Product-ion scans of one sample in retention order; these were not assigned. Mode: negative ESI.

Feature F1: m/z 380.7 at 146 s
strong (>30%): 126.9
medium (5-30%): 380.7

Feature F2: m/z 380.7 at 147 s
strong (>30%): 126.9
medium (5-30%): 380.7

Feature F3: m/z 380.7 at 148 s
strong (>30%): 126.9
medium (5-30%): 380.7

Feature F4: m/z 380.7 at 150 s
strong (>30%): 126.9
medium (5-30%): 380.7

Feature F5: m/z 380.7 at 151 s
strong (>30%): 126.9
medium (5-30%): 380.7

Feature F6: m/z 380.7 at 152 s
strong (>30%): 126.9
medium (5-30%): 380.7

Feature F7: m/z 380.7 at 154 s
strong (>30%): 126.9
medium (5-30%): 380.7

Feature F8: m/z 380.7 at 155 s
strong (>30%): 126.9
medium (5-30%): 380.7

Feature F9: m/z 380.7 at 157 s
strong (>30%): 126.9
medium (5-30%): 380.7

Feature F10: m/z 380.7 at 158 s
strong (>30%): 126.9
medium (5-30%): 380.7

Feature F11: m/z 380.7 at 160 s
strong (>30%): 126.9
medium (5-30%): 380.7

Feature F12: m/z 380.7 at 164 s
strong (>30%): 126.9
medium (5-30%): 380.7

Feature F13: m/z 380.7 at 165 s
strong (>30%): 126.9
medium (5-30%): 380.7

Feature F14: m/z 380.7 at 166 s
strong (>30%): 126.9
medium (5-30%): 380.7

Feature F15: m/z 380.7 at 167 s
strong (>30%): 126.9
medium (5-30%): 380.7

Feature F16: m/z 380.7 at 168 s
strong (>30%): 126.9
medium (5-30%): 380.7

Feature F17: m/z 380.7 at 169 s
strong (>30%): 126.9
medium (5-30%): 380.7

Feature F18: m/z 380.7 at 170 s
strong (>30%): 126.9
medium (5-30%): 380.7

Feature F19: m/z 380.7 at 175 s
strong (>30%): 126.9
medium (5-30%): 380.7

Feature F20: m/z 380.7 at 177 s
strong (>30%): 126.9
medium (5-30%): 380.7

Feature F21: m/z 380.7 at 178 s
strong (>30%): 126.9
medium (5-30%): 380.7

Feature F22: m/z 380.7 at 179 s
strong (>30%): 126.9
medium (5-30%): 380.7

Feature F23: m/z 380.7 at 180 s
strong (>30%): 126.9
medium (5-30%): 380.7

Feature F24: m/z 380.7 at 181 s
strong (>30%): 126.9
medium (5-30%): 380.7

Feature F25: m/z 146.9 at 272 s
strong (>30%): 101.9

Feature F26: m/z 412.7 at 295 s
strong (>30%): 146.9 250.8
medium (5-30%): 119.0 148.0 148.9 158.9 248.8 252.8
weak (<5%): 160.9 190.9

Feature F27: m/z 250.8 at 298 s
strong (>30%): 188.9

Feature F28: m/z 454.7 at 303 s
strong (>30%): 118.9 190.9 192.9 248.8 250.8
medium (5-30%): 126.9 152.1 162.9 196.1

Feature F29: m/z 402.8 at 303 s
strong (>30%): 126.9 402.8

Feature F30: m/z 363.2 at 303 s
strong (>30%): 239.1 257.1 271.1 275.1 313.1 330.1 345.2
medium (5-30%): 204.6 221.1

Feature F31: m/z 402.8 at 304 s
strong (>30%): 126.9 402.8

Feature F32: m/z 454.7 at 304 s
strong (>30%): 190.9 250.8
medium (5-30%): 118.9 120.9 126.9 162.9 164.9 192.9 248.8

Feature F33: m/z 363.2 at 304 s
strong (>30%): 134.1 164.0 234.1 239.1 240.1 257.1 259.1 313.1 314.1 330.1

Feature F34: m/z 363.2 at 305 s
strong (>30%): 196.1 234.1 239.1 239.1 257.1 271.1 286.1 313.1 330.1 331.1

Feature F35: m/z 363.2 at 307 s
strong (>30%): 168.1 202.1 227.1 239.1 259.1 271.1 313.1 330.1
medium (5-30%): 244.1 331.1

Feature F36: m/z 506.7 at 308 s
strong (>30%): 126.9 238.9 252.8
medium (5-30%): 107.2 210.9 286.7 428.0

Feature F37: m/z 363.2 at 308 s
strong (>30%): 164.0 239.1 240.1 256.1 313.1 330.1
medium (5-30%): 233.1 281.1 288.1 298.1

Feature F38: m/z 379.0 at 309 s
strong (>30%): 126.9

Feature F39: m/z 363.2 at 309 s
strong (>30%): 134.1 136.0 239.1 257.1 259.1 313.1 314.1 330.1 331.1
medium (5-30%): 234.1

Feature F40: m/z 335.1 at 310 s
strong (>30%): 126.9

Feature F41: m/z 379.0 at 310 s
strong (>30%): 126.9

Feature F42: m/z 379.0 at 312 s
strong (>30%): 126.9
weak (<5%): 259.1

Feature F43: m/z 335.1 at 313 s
strong (>30%): 126.9

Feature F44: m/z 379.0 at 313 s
strong (>30%): 126.9

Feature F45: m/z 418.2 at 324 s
strong (>30%): 163.1 190.1 418.2
medium (5-30%): 102.0 137.0 174.1 252.1 310.1

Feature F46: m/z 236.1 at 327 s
strong (>30%): 192.1

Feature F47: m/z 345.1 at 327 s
strong (>30%): 271.1 330.1

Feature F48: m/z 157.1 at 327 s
strong (>30%): 117.0

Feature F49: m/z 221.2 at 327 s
strong (>30%): 205.1 221.2

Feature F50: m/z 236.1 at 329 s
strong (>30%): 189.1 236.1

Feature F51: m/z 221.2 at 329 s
strong (>30%): 221.2

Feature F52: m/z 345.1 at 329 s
strong (>30%): 211.1 227.1 257.1 313.1

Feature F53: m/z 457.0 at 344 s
strong (>30%): 126.9
medium (5-30%): 457.0

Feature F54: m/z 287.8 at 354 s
strong (>30%): 156.9 182.9 188.9

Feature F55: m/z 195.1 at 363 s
strong (>30%): 111.1 195.1

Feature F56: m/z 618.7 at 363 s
strong (>30%): 126.9 288.8
medium (5-30%): 103.0

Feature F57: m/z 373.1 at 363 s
strong (>30%): 188.9

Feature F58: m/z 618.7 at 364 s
strong (>30%): 103.0 126.9 286.8 368.7
medium (5-30%): 268.8 288.8

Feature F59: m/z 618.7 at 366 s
strong (>30%): 103.0 126.9 286.8
medium (5-30%): 234.9 236.8 366.7 449.5

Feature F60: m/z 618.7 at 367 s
strong (>30%): 103.0 126.9 240.8 270.8 286.8 288.8

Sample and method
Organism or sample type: Asparagopsis taxiformis
Mass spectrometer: Bruker timsTOF
Sample: time: Summer; sampling year: 2022; material: gametophyte thalli; temp: 30; sample source: sample; month: 8
Study: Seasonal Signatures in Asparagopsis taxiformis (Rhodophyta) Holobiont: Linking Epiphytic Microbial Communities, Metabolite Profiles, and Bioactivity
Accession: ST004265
